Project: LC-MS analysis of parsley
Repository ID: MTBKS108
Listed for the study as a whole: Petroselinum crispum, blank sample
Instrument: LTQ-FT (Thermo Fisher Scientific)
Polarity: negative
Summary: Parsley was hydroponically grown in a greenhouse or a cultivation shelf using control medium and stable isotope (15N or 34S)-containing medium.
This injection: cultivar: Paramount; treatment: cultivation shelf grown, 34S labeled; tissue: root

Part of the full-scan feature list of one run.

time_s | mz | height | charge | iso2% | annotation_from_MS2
812 | 371.1196 | 9.7e4 | 1 | - |
814 | 447.1358 | 1.5e5 | 1 | - |
816 | 521.1723 | 8.2e5 | 1 | 2 |
818 | 781.2026 | 1.2e5 | 1 | 9 |
820 | 487.1783 | 1.0e5 | 1 | - |
820 | 813.1921 | 9.2e4 | 1 | 9 |
822 | 491.1620 | 1.6e5 | 1 | - |
822 | 441.0723 | 1.1e5 | - | - |
822 | 547.1521 | 1.0e5 | 1 | - |
826 | 551.1824 | 6.7e6 | 1 | 3 |
826 | 209.0667 | 5.2e5 | - | - |
826 | 893.2999 | 3.3e5 | 1 | - |
826 | 433.1200 | 3.0e5 | - | - |
826 | 799.2133 | 1.5e5 | - | - |
826 | 609.1886 | 1.2e5 | 1 | - |
826 | 565.1624 | 1.2e5 | - | - |
828 | 419.1403 | 2.3e6 | - | - |
828 | 713.2350 | 1.5e6 | 1 | - |
828 | 401.0936 | 8.6e5 | - | - |
828 | 389.1301 | 1.4e5 | - | - |
828 | 1055.3553 | 1.3e5 | - | - |
830 | 385.0986 | 6.0e5 | - | - |
830 | 637.1830 | 5.4e5 | 1 | - |
830 | 325.0411 | 1.2e5 | - | - |
832 | 619.1722 | 7.5e5 | 1 | 5 |
832 | 679.1931 | 4.0e5 | - | - |
832 | 765.2408 | 2.9e5 | 1 | 59 |
832 | 795.2040 | 2.0e5 | 1 | - |
832 | 337.0775 | 1.7e5 | 1 | - |
832 | 351.0567 | 1.7e5 | - | - |
832 | 603.1890 | 1.5e5 | 1 | 90 |
832 | 643.1723 | 1.4e5 | - | - |
832 | 819.2040 | 1.4e5 | 1 | - |
832 | 838.1330 | 1.1e5 | 1 | - |
832 | 931.2779 | 9.0e4 | 1 | - |
832 | 961.2891 | 8.7e4 | - | - |
832 | 905.2522 | 8.7e4 | - | - |
832 | 867.2729 | 7.9e4 | - | - |
832 | 607.1729 | 7.8e4 | 1 | - |
834 | 437.1047 | 5.7e5 | 1 | - |
834 | 309.0462 | 3.3e5 | 1 | - |
834 | 523.1528 | 2.2e5 | 1 | - |
834 | 603.1413 | 2.2e5 | - | - |
834 | 689.1882 | 2.0e5 | 1 | - |
834 | 615.1359 | 1.7e5 | 1 | - |
834 | 881.2522 | 1.4e5 | - | - |
834 | 267.0358 | 1.1e5 | - | - |
834 | 599.1576 | 1.0e5 | - | - |
834 | 395.0942 | 8.0e4 | 1 | - |
836 | 559.1513 | 5.6e5 | 1 | 4 |
836 | 645.1991 | 2.7e5 | 1 | - |
836 | 811.2353 | 1.0e5 | 1 | - |
836 | 887.2875 | 1.0e5 | 1 | - |
838 | 517.1407 | 7.6e5 | 1 | 2 |
838 | 725.2349 | 3.8e5 | 1 | 5 |
838 | 383.1193 | 8.6e4 | - | - |
847 | 475.1299 | 1.3e6 | 1 | 2 |
851 | 387.1143 | 1.8e5 | 1 | 2 |
853 | 203.0191 | 1.1e5 | 1 | - |
858 | 545.1352 | 2.0e6 | 1 | 2 |
858 | 407.0465 | 5.3e5 | 1 | 2 |
858 | 203.0197 | 1.4e5 | 1 | 2 |
860 | 887.2518 | 9.1e4 | 1 | 9 |
860 | 787.1185 | 8.1e4 | 1 | 6 |
862 | 445.1199 | 9.1e4 | 1 | - |
867 | 403.0154 | 1.4e5 | 1 | - |
870 | 398.9839 | 3.4e5 | 1 | 2 |
870 | 198.9881 | 2.5e5 | 1 | - |
870 | 436.9399 | 1.2e5 | 1 | 5 |
873 | 198.9878 | 2.3e5 | 1 | - |
873 | 779.0555 | 1.3e5 | 1 | 6 |
875 | 541.1038 | 2.5e6 | 1 | 2 |
877 | 198.9885 | 2.3e5 | 1 | 2 |
887 | 391.0151 | 4.0e5 | 1 | 2 |
892 | 191.0190 | 2.9e5 | 1 | - |
898 | 191.0194 | 3.4e5 | 1 | 3 |
898 | 191.0193 | 3.1e5 | 1 | 3 |
898 | 534.1389 | 9.6e4 | 1 | - |
905 | 533.1354 | 5.0e5 | - | - |
905 | 191.0198 | 2.8e5 | 1 | 2 |
905 | 383.0464 | 2.3e5 | 1 | 2 |
914 | 763.1179 | 8.5e4 | 1 | 6 |
916 | 421.0023 | 1.7e5 | - | - |
978 | 475.1298 | 4.2e5 | - | - |
1053 | 470.1510 | 1.9e5 | 1 | 1 |
1140 | 387.1140 | 1.6e5 | - | - |
1186 | 385.1347 | 1.8e5 | - | - |
1206 | 453.0995 | 1.8e5 | 1 | - |
1206 | 619.1721 | 1.7e5 | 1 | - |
1206 | 854.1280 | 1.5e5 | - | - |
1206 | 811.1986 | 1.5e5 | 1 | 7 |
1206 | 500.0991 | 1.1e5 | 1 | - |
1209 | 191.0198 | 2.2e5 | 1 | 2 |
1209 | 619.1357 | 1.8e5 | 1 | 3 |
1211 | 191.0194 | 2.5e5 | 1 | 1 |
1211 | 191.0189 | 2.3e5 | 1 | 2 |
1211 | 383.0464 | 2.0e5 | 1 | 3 |
1211 | 511.1049 | 7.9e4 | 1 | - |
1242 | 469.1561 | 1.6e5 | 1 | 1 |
1246 | 615.1360 | 1.9e5 | 1 | 3 |
1251 | 385.1346 | 1.5e6 | 1 | 1 |
1251 | 339.1295 | 2.3e5 | 1 | 2 |
1259 | 723.2551 | 7.4e5 | 1 | 5 |
1259 | 383.1193 | 4.2e5 | 1 | 2 |
1259 | 767.2465 | 9.2e4 | 1 | 9 |
1268 | 468.1718 | 2.4e6 | 1 | 1 |
1268 | 336.1300 | 1.6e5 | 1 | 2 |
1268 | 470.1517 | 1.1e5 | 1 | 3 |
1272 | 253.0930 | 1.2e5 | 1 | - |
1277 | 539.1249 | 7.3e5 | 1 | 3 |
1357 | 457.1559 | 1.1e5 | 1 | 2 |
1419 | 415.1453 | 1.9e5 | 1 | 2 |
1422 | 487.1665 | 1.2e5 | 1 | 2 |
1479 | 483.0825 | 2.2e5 | 1 | 1 |
1479 | 540.1038 | 2.1e5 | 1 | - |
1479 | 477.1247 | 1.6e5 | 1 | 2 |
1490 | 817.2614 | 2.2e5 | 1 | 8 |
1493 | 385.1347 | 8.6e6 | 1 | 1 |
1493 | 339.1294 | 1.5e6 | 1 | 1 |
1493 | 473.1512 | 1.1e5 | 1 | - |
1493 | 457.1563 | 8.6e4 | 1 | - |
1495 | 455.1405 | 4.4e5 | 1 | 2 |
1495 | 725.2718 | 3.0e5 | 1 | 6 |
1495 | 402.1254 | 9.6e4 | 1 | - |
1520 | 397.1347 | 2.7e5 | 1 | 2 |
1556 | 483.0823 | 2.1e5 | 1 | 1 |
1558 | 385.1348 | 1.1e5 | 1 | 2 |
1565 | 540.1035 | 3.2e5 | 1 | 1 |
1573 | 397.1347 | 3.0e5 | 1 | 2 |
1575 | 477.1245 | 2.7e5 | 1 | 2 |
1616 | 461.1297 | 8.3e4 | 1 | 3 |
1634 | 455.1402 | 2.4e5 | 1 | 2 |
1651 | 469.1197 | 1.2e5 | 1 | 3 |
1660 | 347.0983 | 8.8e4 | - | - |
1660 | 461.1301 | 7.9e4 | 1 | - |
1662 | 399.1502 | 2.2e6 | 1 | 1 |
1662 | 353.1450 | 3.2e5 | 1 | - |
1662 | 471.1717 | 2.2e5 | 1 | 2 |
1665 | 647.2401 | 1.5e5 | 1 | 5 |
1665 | 809.2929 | 1.5e5 | 1 | 9 |
1667 | 455.1405 | 1.6e5 | 1 | 2 |
1682 | 425.0558 | 2.3e5 | 1 | 2 |
1686 | 399.1502 | 3.5e6 | 1 | 1 |
1686 | 353.1450 | 5.2e5 | 1 | 1 |
1686 | 471.1717 | 3.1e5 | 1 | 2 |
1686 | 416.1409 | 1.2e5 | 1 | 2 |
1696 | 347.0982 | 1.6e5 | 1 | 1 |
1711 | 479.1404 | 1.4e5 | 1 | 2 |
1716 | 727.2292 | 2.0e5 | 1 | 6 |
1719 | 587.1822 | 5.4e5 | 1 | 3 |
1719 | 293.0876 | 7.7e4 | - | - |
1723 | 471.1717 | 8.0e4 | 1 | - |
1728 | 425.0558 | 1.4e5 | 1 | 1 |
1746 | 587.1823 | 3.1e5 | 1 | 3 |
1746 | 727.2291 | 1.9e5 | 1 | 5 |
1748 | 479.1404 | 1.6e5 | 1 | - |
1748 | 647.2399 | 1.0e5 | 1 | 4 |
1751 | 399.1506 | 1.0e5 | 1 | 2 |
1758 | 513.1822 | 1.1e5 | 1 | 3 |
1782 | 477.1244 | 5.4e5 | 1 | 2 |
1782 | 431.1192 | 3.0e5 | 1 | 1 |
1782 | 863.2459 | 1.0e5 | 1 | 9 | C36H47O24-
1785 | 650.2294 | 2.7e5 | 1 | 4 |
1795 | 437.2137 | 1.6e5 | 1 | 1 |
1795 | 218.1034 | 8.1e4 | 1 | - |
1804 | 477.1244 | 5.3e5 | 1 | 2 |
1804 | 431.1192 | 3.3e5 | 1 | 1 |
1804 | 863.2459 | 9.5e4 | 1 | 11 |
1818 | 433.0985 | 1.1e5 | 1 | 2 |
1821 | 475.1454 | 1.1e5 | 1 | 2 |
1835 | 659.1822 | 2.1e5 | 1 | 5 |
1835 | 741.2451 | 1.3e5 | 1 | 7 |
1837 | 411.1503 | 6.2e5 | 1 | 1 |
1856 | 375.0929 | 3.9e5 | - | - |
1856 | 659.1823 | 2.2e5 | 1 | 6 |
1856 | 329.0877 | 1.9e5 | - | - |
1856 | 741.2450 | 1.4e5 | 1 | 7 |
1861 | 473.1874 | 8.2e4 | 1 | - |
1875 | 461.1297 | 1.3e5 | - | - |
1875 | 447.1142 | 8.2e4 | 1 | 2 |
1895 | 563.1249 | 1.3e5 | 1 | 3 |
1908 | 488.9978 | 1.0e5 | 1 | - |
1920 | 393.1764 | 9.1e4 | 1 | 1 |
1938 | 501.1247 | 1.0e5 | 1 | 2 |
1943 | 423.1504 | 2.2e5 | 1 | 2 |
1990 | 507.1352 | 2.5e5 | 1 | 3 |
1990 | 461.1298 | 1.2e5 | 1 | 2 |
1997 | 591.1926 | 1.5e5 | 1 | - |
2019 | 601.0880 | 8.2e4 | 1 | 5 |
2026 | 414.1037 | 6.6e5 | 1 | 1 |
2040 | 519.1355 | 2.4e5 | 1 | 3 |
2040 | 611.1616 | 8.2e4 | 1 | - |
2046 | 860.2467 | 9.1e4 | 1 | 12 |
2048 | 445.1345 | 1.6e6 | 1 | 1 |
2048 | 891.2758 | 3.1e5 | 1 | 10 |
2048 | 965.3146 | 7.9e4 | 1 | 12 |
2053 | 813.3031 | 1.7e5 | 1 | 9 |
2057 | 413.1662 | 4.4e5 | 1 | 1 |
2057 | 367.1609 | 7.9e4 | 1 | - |
2061 | 565.1770 | 4.9e5 | 1 | 3 |
